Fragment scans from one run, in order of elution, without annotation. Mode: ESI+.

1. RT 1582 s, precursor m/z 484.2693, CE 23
         m/z    INTENSITY
-------------------------
     51.6413           16
     58.8844           17
     61.9229           17
     65.1348           15
     83.8424           16
     84.6613           16
     91.5937           14
    103.5697           16
    112.2309           20
    424.8406           18
    484.2735          100

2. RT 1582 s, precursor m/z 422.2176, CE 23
         m/z    INTENSITY
-------------------------
    114.8988           92
    169.8280           86
    193.1293          100
    200.0271           92

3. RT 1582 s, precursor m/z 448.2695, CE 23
         m/z    INTENSITY
-------------------------
     53.5005           80
     65.3992          100
     67.3808           82
     67.9287           86
     84.2392           84
    124.6955           87
    126.2061           79
    157.8047           85

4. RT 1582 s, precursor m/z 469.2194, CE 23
         m/z    INTENSITY
-------------------------
    112.8959           18
    202.0656           26
    469.2198          100

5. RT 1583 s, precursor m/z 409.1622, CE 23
         m/z    INTENSITY
-------------------------
     82.9493           16
    225.7596           15
    231.8184           16
    409.1616          100

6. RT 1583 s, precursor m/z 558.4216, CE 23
         m/z    INTENSITY
-------------------------
     65.0113           91
    109.9383           80
    274.8863           89
    302.2968           83
    336.7768           88
    349.9538          100
    441.6846           88
    508.8936           80

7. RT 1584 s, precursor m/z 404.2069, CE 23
         m/z    INTENSITY
-------------------------
     53.9510           80
     68.9155           92
    169.8483           78
    292.1968           94
    307.8595           91
    322.7838           93
    377.0321          100
    384.9668           85
    386.3021           98

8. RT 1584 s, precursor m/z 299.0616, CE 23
         m/z    INTENSITY
-------------------------
    225.1279          100
    239.9471           71
    299.0627           78

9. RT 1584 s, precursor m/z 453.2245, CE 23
         m/z    INTENSITY
-------------------------
     61.9594           17
     75.8823           15
     86.8863           17
    109.9911           15
    213.1165           18
    252.2619           18
    263.1700           15
    385.1785           17
    453.2250          100

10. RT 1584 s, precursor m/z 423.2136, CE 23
         m/z    INTENSITY
-------------------------
    126.1665            4
    155.0273            3
    228.1069            5
    261.9595            3
    323.9172            3
    423.2141          100

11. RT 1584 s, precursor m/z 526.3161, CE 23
         m/z    INTENSITY
-------------------------
     58.5539           81
     61.4676           75
     61.7670           83
     62.5712           84
     68.2299           82
     68.6747           77
     74.9373          100
     88.6029           80
     97.7120           71
    163.2453           79
    184.3092           73
    217.0160           76
    249.3859           82
    276.8144           78

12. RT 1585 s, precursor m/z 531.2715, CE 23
         m/z    INTENSITY
-------------------------
     87.8634           14
     93.0998           11
    103.1225           12
    120.0121           10
    217.9869           11
    320.8076           13
    531.2719          100

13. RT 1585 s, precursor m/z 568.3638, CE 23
         m/z    INTENSITY
-------------------------
     67.0531           96
     75.3698           88
     86.8885           87
     90.1630           79
     91.6659           91
     94.7638           91
    113.6410          100
    153.3832           94
    222.5256           85
    237.3950           92

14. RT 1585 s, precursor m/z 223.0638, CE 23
         m/z    INTENSITY
-------------------------
     75.8779            9
     93.8705            9
     98.0818            9
     98.9099           10
    101.8796           10
    105.1372           10
    108.1199            9
    202.0658           16
    223.0637          100

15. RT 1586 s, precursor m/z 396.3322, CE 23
         m/z    INTENSITY
-------------------------
     79.0601           51
    160.9533           57
    202.0889          100
    295.2842           50
    315.3110           52

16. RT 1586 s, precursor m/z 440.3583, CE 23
         m/z    INTENSITY
-------------------------
     84.0515           84
     93.0491           85
    110.1408           99
    158.9884           92
    170.0312          100
    212.9926           89
    290.9785           88
    304.8353           93

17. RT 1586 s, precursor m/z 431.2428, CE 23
         m/z    INTENSITY
-------------------------
     68.0007           33
    103.8520           33
    195.1174           29
    222.9957           34
    282.8279           31
    361.0261          100
    403.8628           33

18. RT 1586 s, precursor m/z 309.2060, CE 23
         m/z    INTENSITY
-------------------------
     59.6763           74
     60.2523           77
     60.2803           69
     60.6385           73
     62.7509           77
     82.1166           85
     98.0478          100
    174.7725           74
    180.3967           81

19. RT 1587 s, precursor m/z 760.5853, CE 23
         m/z    INTENSITY
-------------------------
    149.0448           19
    184.0733           34
    221.0847           20
    239.0954           23
    281.0505           19
    299.0614          100
    300.0635           39
    301.0598           34
    355.0705           33
    356.0698           19
    357.0694           21
    361.0267           18
    415.0370           19
    417.0364           29
    429.0889           28
    430.0889           25
    431.0866           50
    505.1061           57

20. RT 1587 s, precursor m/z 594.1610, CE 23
         m/z    INTENSITY
-------------------------
     87.1056           93
    189.2094          100
    259.8471           93
    292.7234           90

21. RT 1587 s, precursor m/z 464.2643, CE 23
         m/z    INTENSITY
-------------------------
     59.0881           92
     91.8890           84
    149.1637           84
    308.9992          100

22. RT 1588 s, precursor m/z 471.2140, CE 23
         m/z    INTENSITY
-------------------------
     80.8960            6
     84.0446            6
     84.0484            6
     92.0682            6
    306.7249            8
    323.7695            8
    329.3752            7
    376.3256            7
    437.8579            7
    471.2136          100

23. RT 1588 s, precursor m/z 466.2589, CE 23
         m/z    INTENSITY
-------------------------
     55.3892           90
     56.2135           88
     59.7293           83
     65.7635           99
     66.5830           99
     69.1020           85
     72.8126           85
     92.9662          100
    135.5932           90
    160.7203           93
    188.4148           88
    300.1803           94

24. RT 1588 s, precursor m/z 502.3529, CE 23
         m/z    INTENSITY
-------------------------
     63.9808           49
     75.1072           50
     96.0998           48
    108.9540           47
    113.8843           54
    149.0443           56
    281.0486           62
    299.0618          100
    338.9867           46
    379.7323           64
    415.0369           64
    480.1328           51

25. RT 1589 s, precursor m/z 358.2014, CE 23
         m/z    INTENSITY
-------------------------
    144.9294           94
    358.2003          100

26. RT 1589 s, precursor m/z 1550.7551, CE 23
         m/z    INTENSITY
-------------------------
    155.2325           75
    209.8622           80
    225.0663           80
    369.0406           88
    442.2353          100
    481.4547           84
    944.9291           81

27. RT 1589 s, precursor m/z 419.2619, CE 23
         m/z    INTENSITY
-------------------------
    111.9270           83
    121.1296           71
    140.9015           79
    183.9627           95
    336.0548          100

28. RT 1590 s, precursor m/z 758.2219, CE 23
         m/z    INTENSITY
-------------------------
    149.0450           11
    167.0555            8
    184.0735            8
    221.0841           21
    225.0430            6
    239.0950           28
    281.0503           20
    295.1040            8
    299.0618          100
    303.9489            5
    341.0191           13
    355.0701           47
    359.0275           29
    369.1238            5
    415.0365           38
    429.0887           63
    503.1077           50
    758.2192            9

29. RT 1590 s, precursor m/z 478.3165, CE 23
         m/z    INTENSITY
-------------------------
     74.1056           78
    116.9063           76
    125.0487           74
    215.0660           74
    236.2497           84
    476.5406          100

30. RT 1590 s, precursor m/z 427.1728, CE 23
         m/z    INTENSITY
-------------------------
     65.0608            6
    192.0277            8
    272.3017            7
    297.0783            8
    353.3561            7
    361.4018            7
    427.1728          100

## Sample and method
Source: Homo sapiens
Acquired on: Thermo Orbitrap Exploris 240
Treatment: HCMV infection (TB40/E-GFP)
Material: cultured fibroblast cells
Strain: HFF-hTERT fibroblasts
Time: 24 hours post infection
This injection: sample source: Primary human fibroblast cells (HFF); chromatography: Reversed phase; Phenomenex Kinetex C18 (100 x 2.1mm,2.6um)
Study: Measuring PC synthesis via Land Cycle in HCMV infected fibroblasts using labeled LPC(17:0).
